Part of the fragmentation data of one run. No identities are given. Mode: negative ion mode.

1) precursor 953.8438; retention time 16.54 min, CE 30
strong (>30%): 95.1195 97.0270 97.0320 194.8552 240.2866 354.6759

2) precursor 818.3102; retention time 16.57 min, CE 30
strong (>30%): 59.0137
medium (5-30%): 97.0313 255.2324 281.2484 312.2904 540.8813 744.5533 780.1314
weak (<5%): 631.8472 651.6469

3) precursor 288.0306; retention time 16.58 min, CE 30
strong (>30%): 59.0137
medium (5-30%): 61.9883 71.9039 158.9393 203.9737 227.9737

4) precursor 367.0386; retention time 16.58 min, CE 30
strong (>30%): 121.0297 203.0328
medium (5-30%): 59.0139 97.0321 141.0168
weak (<5%): 97.0269 168.9145 207.2083 265.1659 351.3401

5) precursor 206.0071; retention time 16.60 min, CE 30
strong (>30%): 61.9883

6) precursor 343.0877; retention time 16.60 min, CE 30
strong (>30%): 59.0137
medium (5-30%): 121.0297 178.9882 241.0194 241.0563

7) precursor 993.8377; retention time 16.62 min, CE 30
strong (>30%): 73.0204 97.0297 344.9574 462.9112 749.8026 876.7281
medium (5-30%): 311.2642 322.9984

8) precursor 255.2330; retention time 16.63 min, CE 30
strong (>30%): 255.2331
weak (<5%): 71.6029 97.0296

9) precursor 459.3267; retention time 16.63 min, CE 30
strong (>30%): 459.3270
medium (5-30%): 51.0385
weak (<5%): 52.9668 54.0809 59.0653 62.9506 97.0277 155.0402 321.0520

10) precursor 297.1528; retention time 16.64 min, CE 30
strong (>30%): 297.1531
weak (<5%): 59.0138 97.0310 104.0917 183.0124

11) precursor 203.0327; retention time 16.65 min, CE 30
strong (>30%): 121.0295

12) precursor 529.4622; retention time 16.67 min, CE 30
strong (>30%): 529.4628
medium (5-30%): 97.0304 121.0293 126.0252 141.0173 171.0842 276.1126 283.2646 362.7819

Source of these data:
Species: Mus musculus
Instrument: Thermo Q Exactive Plus Orbitrap
Preparation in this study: Cell pellets extracted with methyl-tert-butyl ether in HCl/methanol with SPLASH lipid standards; organic phase dried. Reversed-phase C18 LC (Vanquish Horizon), Q Exactive Plus, positive and negative modes, ddMS2.
Method: negative ionization, reversed phase lipidomics
Time: 48 hours after transfection
Material: Neuro2A cells
Strain: N2A Piezo1 knockout cell line
Sample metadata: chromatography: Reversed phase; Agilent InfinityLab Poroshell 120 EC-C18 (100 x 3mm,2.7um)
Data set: Analysis of lipid profiles of N2A-Pz1-KO cells expressing tdTOMATO-vector (mock), TMEM120A, or TMEM120B
